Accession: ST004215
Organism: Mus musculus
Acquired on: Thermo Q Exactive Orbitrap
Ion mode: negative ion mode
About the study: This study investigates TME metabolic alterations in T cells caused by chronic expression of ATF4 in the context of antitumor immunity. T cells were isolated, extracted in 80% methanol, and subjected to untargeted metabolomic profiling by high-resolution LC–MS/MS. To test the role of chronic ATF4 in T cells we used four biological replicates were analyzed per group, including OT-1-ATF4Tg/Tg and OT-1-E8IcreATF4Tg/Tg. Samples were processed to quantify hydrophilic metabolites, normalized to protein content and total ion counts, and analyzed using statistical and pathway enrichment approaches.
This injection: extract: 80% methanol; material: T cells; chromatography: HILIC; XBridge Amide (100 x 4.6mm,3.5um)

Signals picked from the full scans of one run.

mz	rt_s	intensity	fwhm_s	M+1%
137.9964	399	4.2e4	22	-
275.4808	399	4.2e4	19	-
496.3271	399	4.1e4	22	-
596.4961	399	3.8e4	10	-
168.0611	399	3.8e4	28	-
480.6564	399	3.4e4	14	-
129.0138	399	3.4e4	22	-
231.9525	399	3.3e4	9	-
196.0382	399	3.3e4	26	-
213.0170	399	3.3e4	31	-
291.2094	399	3.1e4	26	-
519.9864	399	2.9e4	19	-
263.1166	399	2.8e4	17	-
184.0204	399	2.8e4	24	-
479.9914	399	2.8e4	14	-
274.4820	399	2.7e4	7	-
144.8786	399	2.7e4	36	-
226.0488	399	1.9e4	19	-
74.9403	401	4.1e5	17	-
108.9197	401	3.2e5	19	-
462.9893	401	3.1e5	17	-
303.9796	401	3.0e5	17	-
246.9821	401	2.4e5	21	-
91.9669	401	1.7e5	21	-
463.9878	401	1.6e5	15	-
299.9855	401	1.6e5	17	-
500.3210	401	1.5e5	10	-
382.4862	401	1.3e5	14	-
489.4905	401	1.3e5	12	-
497.6586	401	1.3e5	19	-
353.9871	401	1.3e5	15	-
515.9919	401	1.3e5	15	42
127.9435	401	1.2e5	22	-
488.4922	401	1.0e5	15	-
436.4876	401	1.0e5	14	-
166.0640	401	9.9e4	28	-
332.4782	401	9.9e4	12	-
411.9830	401	9.7e4	21	26
110.9168	401	8.8e4	21	-
694.0056	401	8.3e4	12	-
696.0011	401	7.7e4	17	-
500.9872	401	6.9e4	15	-
288.7781	401	6.9e4	38	-
127.0170	401	6.7e4	26	-
178.9496	401	6.5e4	21	-
156.0302	401	6.0e4	48	-
696.6656	401	5.9e4	12	-
167.0478	401	5.8e4	14	-
385.4812	401	5.5e4	15	-
438.4844	401	5.5e4	17	-
553.3228	401	5.3e4	21	-
82.9722	401	5.3e4	48	-
513.9952	401	5.3e4	16	-
428.9850	401	5.1e4	19	-
197.0221	401	5.0e4	34	-
458.9952	401	4.9e4	21	-
492.4856	401	4.9e4	10	-
693.3390	401	4.7e4	17	-
836.0143	401	4.5e4	10	-
838.6795	401	4.4e4	7	-
785.0092	401	4.3e4	10	-
459.9939	401	3.9e4	15	-
408.6552	401	3.8e4	15	-
279.0389	401	3.6e4	33	-
333.4767	401	3.3e4	19	-
836.6823	401	3.3e4	14	-
180.9468	401	3.2e4	15	-
597.4955	401	3.0e4	17	-
276.4792	401	2.7e4	14	-
197.0567	401	2.6e4	24	-
187.8769	401	2.3e4	16	-
202.1084	401	2.2e4	31	-
106.9227	403	2.7e5	22	-
128.1873	403	2.2e5	14	-
127.8848	403	1.2e5	7	-
128.0417	403	8.9e4	26	-
208.0746	403	6.7e4	24	-
186.0352	403	6.5e4	31	-
196.0559	403	5.7e4	17	-
171.0410	403	5.1e4	33	-
132.0301	403	5.0e4	34	-
263.0801	403	5.0e4	14	-
516.6582	403	4.9e4	21	109
128.0106	403	4.4e4	33	-
128.0185	403	4.2e4	26	-
178.0277	403	3.8e4	14	-
501.6529	403	3.8e4	17	-
261.0644	403	3.7e4	19	-
277.0958	403	3.6e4	21	-
71.0089	403	3.1e4	12	-
154.0257	403	3.1e4	24	-
129.2095	403	2.9e4	21	-
112.9856	404	3.3e5	204	-
128.0393	404	2.3e5	24	14
129.0325	404	9.7e4	26	-
198.0537	404	9.6e4	40	-
127.9976	404	7.7e4	12	-
165.0226	404	7.7e4	28	-
128.0517	404	6.0e4	24	-
152.0120	404	5.1e4	28	-
215.0327	404	4.0e4	31	-
170.0459	404	4.0e4	79	-
103.0036	404	3.9e4	28	-
159.0410	404	3.4e4	34	-
269.0808	404	1.9e4	17	-
128.0307	406	2.4e5	19	-
151.0400	406	1.9e5	46	-
129.0193	406	1.9e5	24	-
89.1127	406	1.8e5	22	-
127.8824	406	1.8e5	10	-
88.9361	406	1.8e5	7	-
163.0401	406	1.4e5	31	-
115.0036	406	1.2e5	24	-
112.0152	406	6.6e4	45	-
128.0281	406	5.7e4	38	-
181.0506	406	3.7e4	29	-
129.0605	406	3.5e4	26	-
169.9918	406	3.2e4	43	-
775.9091	406	2.6e4	14	-
235.0492	406	2.4e4	10	-
147.0121	406	2.1e4	15	-
157.0254	406	2.1e4	12	-
227.1036	408	2.0e5	33	11
225.0880	408	2.0e5	52	-
241.1192	408	1.5e5	46	-
206.0822	408	1.1e5	33	-
186.0772	408	9.2e4	52	-
127.9962	408	8.8e4	19	-
128.0286	408	8.8e4	10	-
200.0928	408	8.6e4	119	-
211.0723	408	7.7e4	34	-
135.0121	408	6.1e4	77	-
213.0880	408	5.7e4	34	-
133.0142	408	5.4e4	22	-
128.0431	408	4.7e4	29	-
128.0449	408	4.4e4	28	-
91.0307	408	3.9e4	33	-
214.1083	408	3.4e4	17	-
209.0930	408	2.3e4	14	-
160.0615	409	2.7e5	17	-
192.0666	409	2.6e5	38	-
112.8959	409	1.1e5	47	-
225.1244	409	8.5e4	71	-
228.1241	409	8.1e4	52	-
201.1243	409	7.6e4	91	-
146.8668	409	7.2e4	45	-
185.0567	409	5.2e4	27	-
129.0607	409	4.5e4	9	-
132.0383	409	4.2e4	52	-
96.0091	409	3.9e4	12	-
168.9142	409	3.7e4	10	-
176.0465	409	3.6e4	24	-
184.0615	409	3.5e4	31	-
180.0666	409	3.3e4	41	-
77.0156	409	3.2e4	57	-
157.0699	409	3.2e4	14	-
146.0539	409	2.9e4	19	-
125.0243	409	2.5e4	15	-
108.0455	409	2.5e4	12	-
94.9251	411	2.9e5	52	-
128.8922	411	2.4e5	14	-
199.0723	411	1.7e5	52	-
128.0743	411	9.4e4	17	-
176.9809	411	7.5e4	15	-
210.9313	411	6.8e4	12	-
176.0387	411	5.9e4	14	-
185.0221	411	5.8e4	26	-
162.0309	411	4.7e4	33	-
159.0774	411	4.4e4	36	-
168.8575	411	4.2e4	14	-
215.1037	411	4.0e4	58	-
194.9555	411	2.9e4	9	-
85.0298	411	2.9e4	10	-
126.9360	411	2.6e4	28	-
170.9112	411	2.5e4	12	-
100.0402	411	2.1e4	12	-
198.0771	411	2.0e4	9	-
218.0933	411	1.7e4	7	-
208.9344	413	1.6e5	12	-
129.0192	413	1.5e5	15	-
134.9433	413	1.4e5	14	-
61.9882	413	1.2e5	29	-
184.8317	413	7.5e4	21	-
155.9112	413	4.2e4	7	-
96.9219	413	3.8e4	22	-
178.9781	413	3.7e4	14	-
188.0928	413	3.7e4	36	-
173.0567	413	3.5e4	26	-
185.1182	413	3.4e4	15	-
143.0462	413	3.4e4	14	-
112.0516	413	2.3e4	10	-
130.0144	413	2.0e4	10	-
116.9725	415	3.9e5	12	-
151.0261	415	3.4e5	9	-
128.0307	415	1.7e5	29	-
160.8418	415	1.6e5	17	-
162.8390	415	1.6e5	19	-
164.0353	415	1.1e5	50	-
220.9709	415	1.0e5	12	-
193.0133	415	9.8e4	12	-
192.9584	415	9.2e4	19	-
118.9694	415	8.8e4	19	-
182.8344	415	6.8e4	21	-
255.8220	415	5.8e4	9	-
116.0673	415	4.9e4	12	-
222.9682	415	4.6e4	15	-
152.9366	415	4.3e4	50	-
166.8606	415	4.2e4	10	-
258.7640	415	3.8e4	17	-
134.0539	415	3.7e4	38	-
60.0177	415	3.5e4	10	-
129.0518	415	3.0e4	10	-
243.0982	415	2.9e4	9	-
132.0940	415	2.6e4	14	-
168.0304	415	2.1e4	10	-
136.8916	416	3.6e5	12	-
147.0662	416	2.8e5	24	-
139.9845	416	1.7e5	7	-
173.0042	416	1.6e5	10	-
135.8947	416	1.5e5	12	-
130.9572	416	1.3e5	17	-
257.8189	416	5.4e4	12	-
116.0759	416	5.4e4	10	-
164.9593	416	5.0e4	9	-
174.0772	416	4.5e4	31	-
175.0011	416	4.3e4	9	-
229.0483	416	4.2e4	33	-
316.7226	416	4.2e4	9	-
144.0414	416	3.9e4	86	-
130.1040	416	3.7e4	10	-
482.2546	416	3.0e4	10	-
195.0104	416	3.0e4	9	-
201.1131	416	2.9e4	12	-
127.0013	416	2.9e4	7	-
189.0669	416	2.8e4	10	-
130.0713	416	2.5e4	12	-
332.6969	416	2.3e4	7	-
150.8865	416	2.1e4	9	-
98.9668	418	2.3e5	60	-
187.1087	418	1.3e5	316	-
132.9001	418	6.8e4	14	-
137.8918	418	5.3e4	10	-
173.1182	418	2.2e4	10	-
164.9540	420	2.5e5	14	-
199.8049	420	2.2e5	15	-
89.0324	420	2.2e5	12	-
115.0205	420	2.1e5	12	-
148.9801	420	1.5e5	15	-
130.2430	420	1.2e5	10	-
187.3105	420	7.9e4	10	-
217.1192	420	4.5e4	55	-
118.0226	421	9.9e4	38	-
129.0324	421	9.1e4	17	-
201.8020	421	6.0e4	12	-
183.0411	421	4.0e4	46	-
76.0123	421	3.4e4	113	-
185.0125	421	3.3e4	14	-
89.0189	423	3.8e5	10	-
89.0138	423	3.7e5	7	-
89.0179	423	3.2e5	9	-
71.0138	423	2.0e5	12	-
143.0713	423	9.7e4	292	-
219.0099	423	9.2e4	7	-
126.0561	423	8.0e4	295	-
171.0775	423	6.9e4	27	-
151.0513	423	6.5e4	24	-
226.1196	423	5.8e4	217	-
173.0931	423	5.6e4	36	-
284.2674	423	4.6e4	43	-
167.0350	423	4.4e4	132	-
165.0669	423	4.0e4	51	-
157.0273	423	3.5e4	14	-
161.0356	423	2.6e4	55	-
135.0270	425	1.6e5	14	-
218.0669	425	1.4e5	10	-
253.0927	425	9.8e4	288	-
110.0247	425	9.3e4	205	-
787.9310	425	6.1e4	14	-
238.0931	425	6.0e4	9	-
138.0307	425	5.7e4	33	-
351.1023	425	4.9e4	24	-
114.0242	425	4.7e4	15	-
149.0464	425	4.5e4	29	-
242.1760	425	4.4e4	19	-
200.1291	425	3.8e4	52	-
293.1755	425	3.1e4	33	-
89.0347	427	3.2e5	14	-
89.0312	427	2.8e5	10	-
307.1121	427	2.4e5	14	-
231.0358	427	9.1e4	15	-
269.2119	427	6.9e4	310	-
201.0881	427	6.4e4	39	-
229.1555	427	5.8e4	57	-
333.0915	427	4.3e4	15	-
208.0729	427	3.5e4	113	-
129.0192	428	1.2e5	7	-
99.0200	428	6.8e4	163	-
189.0406	428	5.1e4	10	-
121.0506	428	3.9e4	10	-
150.0311	428	3.8e4	74	-
78.9861	428	3.0e4	43	-
255.1349	430	4.6e4	48	-
130.0820	432	1.7e5	41	-
151.0400	432	1.4e5	254	-
142.9751	432	1.4e5	12	-
127.0012	432	1.2e5	21	-
181.0717	432	1.0e5	21	-
116.0673	432	5.9e4	12	-
91.0311	432	5.6e4	14	-
130.1034	432	4.4e4	52	-
180.0416	432	3.6e4	9	-
134.0539	432	3.2e4	34	-
233.1544	432	2.9e4	16	-
216.0877	433	6.4e4	9	-
308.1350	433	6.2e4	9	-
146.0822	433	5.5e4	10	-
159.0774	433	4.9e4	34	-
292.0359	433	4.3e4	7	-
126.0037	433	3.4e4	14	-
229.1191	433	3.3e4	64	-
173.1183	433	3.2e4	19	-
201.0255	435	3.5e5	41	-
227.1400	435	1.3e5	182	-
203.0230	435	5.9e4	36	-
178.9781	435	3.1e4	9	-
207.0886	435	2.3e4	19	-
132.8678	435	2.2e4	17	-
208.0284	437	3.1e5	9	-
195.0874	437	2.5e4	26	-
124.0037	437	2.3e4	9	-
215.1288	439	4.2e4	12	-
60.0198	439	3.1e4	34	-
169.9917	439	2.1e4	14	-
122.0271	439	2.0e4	14	-
213.0879	440	4.3e4	84	-
138.0308	440	3.9e4	22	-
129.0607	440	3.5e4	33	-
130.0689	440	3.3e4	21	-
176.0465	440	2.8e4	22	-
239.1035	440	2.1e4	14	-
89.0026	442	1.7e5	17	-
336.9709	442	2.7e4	27	-
223.1087	442	1.8e4	12	-
157.0440	442	1.7e4	28	-
248.9731	444	7.1e4	134	-
174.9923	444	3.4e4	17	-
189.0669	444	3.1e4	70	-
242.2205	444	2.2e4	19	-
126.9360	444	2.0e4	21	-
130.1266	445	7.9e4	40	-
157.0981	445	3.6e4	28	-
112.0517	445	3.1e4	29	-
124.0026	445	2.7e4	22	-
138.0561	445	2.4e4	9	-
154.0145	445	1.9e4	12	-
212.0233	447	3.7e5	9	-
203.0825	447	1.5e5	16	13
269.0542	447	7.8e4	22	-
129.0323	447	4.5e4	9	-
202.0260	447	4.2e4	39	-
141.0112	447	3.7e4	19	-
165.0226	447	3.3e4	62	-
240.1352	447	3.1e4	235	-
119.0305	447	2.8e4	17	-
100.0402	447	2.7e4	24	-
164.0788	447	2.5e4	26	-
61.0203	447	2.4e4	70	-
217.0296	447	1.9e4	12	-
198.1498	447	1.7e4	15	-
116.0859	447	1.7e4	17	-
176.0565	449	1.8e5	9	-
99.0087	449	5.9e4	29	-
196.0727	449	5.4e4	21	-
156.9974	449	4.8e4	17	-
128.0179	449	3.1e4	36	-
116.9285	449	2.8e4	46	-
118.0760	449	2.3e4	16	-
352.9450	449	1.8e4	12	-
215.0327	451	4.7e4	19	-
176.9811	451	3.1e4	39	-
271.0514	451	3.0e4	19	-
116.0774	451	2.5e4	19	-
262.0485	451	2.5e4	14	-
204.0198	451	2.4e4	10	-
137.0356	452	3.9e5	12	-
130.0824	452	2.2e5	33	-
210.0883	452	9.5e4	351	-
116.0673	452	7.3e4	17	-
193.0717	452	4.3e4	33	-
233.0776	452	2.8e4	24	-
214.0487	452	1.8e4	27	-
172.0403	452	1.8e4	12	-
229.0483	454	4.2e4	15	-
143.0461	454	3.3e4	50	-
168.0666	454	2.9e4	52	-
200.1403	454	2.7e4	21	-
220.8870	454	1.9e4	22	-
88.9360	456	2.7e5	10	-
254.9675	456	4.9e4	39	-
130.0724	456	2.9e4	22	-
